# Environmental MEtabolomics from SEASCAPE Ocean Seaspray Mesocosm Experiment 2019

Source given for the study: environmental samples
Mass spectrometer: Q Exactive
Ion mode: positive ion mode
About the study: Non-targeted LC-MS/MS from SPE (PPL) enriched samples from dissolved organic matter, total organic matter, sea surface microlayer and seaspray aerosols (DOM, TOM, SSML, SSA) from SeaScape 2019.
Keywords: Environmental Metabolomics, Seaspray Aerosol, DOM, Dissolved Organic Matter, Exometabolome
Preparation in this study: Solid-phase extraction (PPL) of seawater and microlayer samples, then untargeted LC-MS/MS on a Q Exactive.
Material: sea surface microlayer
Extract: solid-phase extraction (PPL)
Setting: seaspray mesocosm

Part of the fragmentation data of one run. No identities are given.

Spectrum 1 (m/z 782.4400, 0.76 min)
80.9476:39 82.9447:15 138.9061:11 140.9032:8 196.8651:35 198.8620:43 200.8597:10 254.8237:61 256.8207:100 258.8177:42 312.7815:6 314.7796:15 316.7765:9 372.7377:6 374.7347:6

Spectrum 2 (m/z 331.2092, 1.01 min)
81.9662:3 114.0356:3 129.1017:11 134.9136:3 150.0863:3 154.0863:7 163.0210:3 198.0901:4 214.9792:4 240.1328:3 246.1547:3 263.9461:4 273.7982:4 313.1506:3 313.1850:5 317.3589:3 331.2092:100

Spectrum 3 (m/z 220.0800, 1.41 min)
60.0189:4 72.0437:10 90.0541:4 99.1366:4 100.0754:63 101.0783:5 129.8334:4 133.0918:4 136.0206:5 192.0998:8 202.0852:7 202.1230:4 220.0785:100

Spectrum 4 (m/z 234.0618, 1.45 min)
88.0210:1 116.0522:1 188.0695:1 206.0295:2 234.0614:100

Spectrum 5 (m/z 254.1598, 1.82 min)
59.9726:33 61.9182:35 102.9366:38 149.0223:39 205.1239:41 208.0972:46 236.0907:100

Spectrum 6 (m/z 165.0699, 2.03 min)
83.0186:1 95.0481:2 119.0842:4 120.8657:1 123.0425:2 123.0797:4 137.0582:4 137.0946:3 147.0426:1 147.0788:3 165.0694:100

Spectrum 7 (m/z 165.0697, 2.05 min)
52.9268:1 56.0847:1 95.0489:1 96.9484:1 109.0643:3 119.0487:1 119.0848:3 123.0435:2 123.0798:3 137.0592:2 137.0955:1 147.0438:2 147.0798:3 147.0913:1 162.1520:1 165.0694:100

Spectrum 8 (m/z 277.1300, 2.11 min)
231.1118:4 235.1691:6 259.1150:100

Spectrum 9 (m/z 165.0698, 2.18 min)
58.0305:1 58.0759:1 62.9316:1 92.0287:1 95.0487:1 104.1200:1 113.8427:1 119.0853:2 122.9336:1 123.0800:2 137.0586:2 137.0951:3 147.0432:1 147.0797:3 149.1125:1 165.0695:100

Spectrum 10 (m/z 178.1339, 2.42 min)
71.9973:1 118.0372:1 119.0485:2 136.0056:1 136.0205:1 150.0546:2 150.0915:5 178.1340:100

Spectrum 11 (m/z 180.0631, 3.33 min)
51.0704:10 66.9800:11 88.9038:11 92.0256:18 109.1069:14 110.0590:14 134.0956:18 152.0705:25 152.1068:20 162.0547:24 165.0689:18 172.9166:11 180.0650:100

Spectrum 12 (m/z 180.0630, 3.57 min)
54.9561:8 88.9678:9 89.9059:9 120.0807:16 131.9898:11 134.1037:11 137.8958:10 152.0704:17 152.1070:28 159.8056:10 162.0542:11 162.0900:12 180.0641:100
